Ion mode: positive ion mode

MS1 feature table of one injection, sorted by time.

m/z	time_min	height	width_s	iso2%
576.560	14.49	1.2e1	3	-
618.607	14.50	1.4e1	7	-
562.534	14.50	1.1e1	9	-
466.273	14.51	1.5e1	4	-
522.509	14.51	1.4e1	2	-
498.501	14.51	1.2e1	5	-
156.999	14.51	1.0e1	5	-
547.512	14.51	9.1e0	5	-
335.276	14.51	8.1e0	4	-
580.585	14.52	2.3e1	6	-
632.616	14.52	1.9e1	5	-
478.444	14.52	1.4e1	3	-
638.661	14.52	1.2e1	3	-
622.629	14.52	1.2e1	2	-
101.965	14.52	8.1e0	3	-
142.995	14.53	2.2e1	2	-
574.547	14.53	8.1e0	5	-
688.679	14.53	7.6e0	5	-
311.268	14.54	2.0e1	7	-
466.438	14.54	1.9e1	5	-
101.012	14.54	1.3e1	10	-
608.625	14.55	1.6e1	3	-
504.465	14.55	1.5e1	4	-
110.023	14.56	1.9e1	9	-
141.988	14.57	3.9e1	5	-
270.098	14.57	1.7e1	4	-
508.498	14.57	1.6e1	7	-
568.583	14.57	1.4e1	7	-
114.013	14.57	1.3e1	5	-
484.485	14.57	1.2e1	6	-
167.993	14.57	1.0e1	5	-
250.869	14.57	9.1e0	4	-
247.885	14.57	8.1e0	4	-
186.986	14.58	3.2e1	6	-
241.890	14.58	1.9e1	5	-
646.644	14.58	1.7e1	5	-
622.640	14.58	1.5e1	5	-
492.461	14.58	1.4e1	4	-
113.966	14.58	1.2e1	5	-
928.267	14.58	9.1e0	5	-
284.915	14.59	2.9e1	10	-
115.965	14.59	2.5e1	3	-
140.998	14.60	5.1e1	11	-
223.988	14.60	2.6e1	6	-
142.994	14.60	2.3e1	4	-
464.434	14.60	1.1e1	3	-
602.574	14.60	1.1e1	4	-
566.572	14.60	2.4e1	5	-
505.263	14.60	2.2e1	5	-
536.520	14.60	1.7e1	4	-
604.599	14.60	1.4e1	4	-
583.622	14.60	7.1e0	3	-
288.915	14.60	7.1e0	5	-
125.974	14.60	7.1e0	7	-
634.639	14.61	1.9e1	4	-
506.471	14.61	1.9e1	3	-
100.961	14.61	9.1e0	13	-
245.889	14.62	3.1e1	8	-
165.995	14.62	2.0e1	7	-
478.436	14.62	1.1e1	4	-
660.649	14.63	1.3e1	4	-
651.670	14.63	1.0e1	4	-
526.529	14.63	1.0e1	5	-
552.551	14.64	2.1e1	3	-
117.961	14.64	1.4e1	4	-
149.027	14.64	1.0e1	8	-
498.515	14.64	7.1e0	3	-
256.265	14.65	5.5e1	5	-
284.920	14.65	2.6e1	4	-
562.519	14.65	1.8e1	3	-
110.019	14.65	1.8e1	7	-
617.587	14.65	9.9e0	5	-
141.984	14.65	5.1e1	8	-
636.642	14.65	1.4e1	9	-
313.905	14.65	1.1e1	6	-
270.102	14.66	2.2e1	5	-
664.687	14.66	1.0e1	6	-
715.220	14.66	8.1e0	6	-
465.264	14.67	6.1e1	7	-
540.558	14.67	1.7e1	4	-
522.515	14.67	1.7e1	3	-
582.595	14.67	1.3e1	6	-
241.891	14.68	2.2e1	9	-
538.538	14.68	2.0e1	7	-
596.613	14.68	1.8e1	4	-
554.554	14.68	1.6e1	4	-
548.524	14.68	1.5e1	4	-
620.612	14.69	2.1e1	7	-
524.528	14.69	1.8e1	5	-
574.536	14.69	1.5e1	4	-
549.536	14.69	1.2e1	9	-
523.502	14.69	1.1e1	6	-
560.534	14.69	1.1e1	4	-
464.435	14.69	8.9e0	5	-
185.988	14.69	8.1e0	4	-
186.981	14.70	4.2e1	6	-
578.560	14.70	1.7e1	4	-
607.619	14.70	1.3e1	4	-
336.318	14.70	9.1e0	4	-
158.961	14.70	9.1e0	5	-
186.986	14.71	3.5e1	6	-
638.650	14.71	1.8e1	3	-
101.507	14.71	1.6e1	7	-
114.013	14.71	1.1e1	4	-
633.637	14.71	1.3e1	6	-
621.639	14.71	1.0e1	5	-
565.545	14.72	1.4e1	4	-
454.433	14.72	1.3e1	5	-
534.508	14.73	2.5e1	4	-
165.991	14.73	1.8e1	9	-
618.609	14.73	1.7e1	6	-
256.918	14.73	1.5e1	5	-
487.370	14.73	9.1e0	5	-
659.642	14.73	7.7e0	3	-
539.202	14.74	2.5e1	5	-
580.585	14.74	2.5e1	9	-
542.196	14.74	7.1e0	5	-
562.536	14.75	2.6e1	5	-
508.490	14.75	2.5e1	7	-
532.509	14.75	1.4e1	5	-
646.630	14.76	1.7e1	5	-
588.552	14.76	1.6e1	7	-
510.505	14.76	2.4e1	8	-
496.497	14.76	2.2e1	5	-
125.972	14.76	1.0e1	5	-
313.273	14.77	2.4e1	3	-
554.576	14.77	2.1e1	7	-
492.463	14.77	2.1e1	10	-
634.633	14.77	1.7e1	5	-
656.608	14.77	1.3e1	5	-
408.383	14.77	1.2e1	4	-
556.586	14.78	8.1e0	4	-
928.258	14.78	7.1e0	5	-
223.994	14.79	2.4e1	4	-
636.653	14.79	2.1e1	9	-
596.620	14.79	1.6e1	5	-
410.365	14.79	9.1e0	5	-
526.428	14.79	8.1e0	3	-
145.958	14.80	3.6e1	9	-
286.916	14.80	1.8e1	6	-
498.505	14.80	1.5e1	6	-
622.633	14.81	1.9e1	5	-
608.616	14.81	1.8e1	3	-
616.582	14.81	1.6e1	5	-
730.563	14.81	1.0e1	3	-
113.960	14.81	9.1e0	5	-
102.126	14.81	9.0e0	3	-
142.989	14.82	2.4e1	4	-
632.623	14.82	1.9e1	3	-
658.635	14.82	1.1e1	4	-
246.887	14.82	9.1e0	3	-
160.985	14.82	8.1e0	6	-
574.550	14.82	1.9e1	4	-
485.291	14.82	1.1e1	5	-
553.547	14.82	1.0e1	6	-
158.962	14.82	8.1e0	8	-
562.544	14.83	2.6e1	8	-
256.924	14.83	1.4e1	3	-
650.666	14.83	1.2e1	3	-
638.658	14.84	1.7e1	4	-
635.645	14.84	1.6e1	3	-
110.022	14.84	1.6e1	12	-
539.189	14.85	3.2e1	5	-
620.626	14.85	2.5e1	7	-
579.571	14.85	1.7e1	4	-
581.579	14.85	1.3e1	5	-
607.598	14.85	9.7e0	6	-
480.456	14.86	2.3e1	3	-
670.615	14.86	1.5e1	5	-
540.448	14.86	1.2e1	2	-
637.306	14.86	9.1e0	5	-
145.963	14.87	3.1e1	3	-
282.286	14.87	4.0e1	5	-
182.970	14.87	3.9e1	10	-
507.275	14.87	2.3e1	4	-
622.621	14.87	1.8e1	7	-
442.445	14.87	1.2e1	4	-
485.499	14.87	8.1e0	5	-
467.449	14.87	7.1e0	3	-
566.559	14.88	2.5e1	6	-
634.624	14.88	2.4e1	7	-
518.483	14.88	1.9e1	4	-
478.451	14.88	1.4e1	7	-
624.673	14.88	1.2e1	5	-
590.572	14.89	2.6e1	4	-
623.651	14.89	1.5e1	4	-
539.554	14.89	1.5e1	3	-
631.604	14.89	1.2e1	6	-
282.911	14.89	1.0e1	5	-
186.981	14.90	4.3e1	4	-
494.482	14.90	2.6e1	5	-
553.548	14.90	1.4e1	3	-
380.343	14.90	1.4e1	5	-
482.476	14.91	2.7e1	6	-
165.996	14.91	2.1e1	6	-
146.984	14.91	1.9e1	4	-
286.915	14.91	1.9e1	5	-
449.271	14.91	1.3e1	6	-
125.973	14.91	1.1e1	5	-
364.348	14.91	1.0e1	3	-
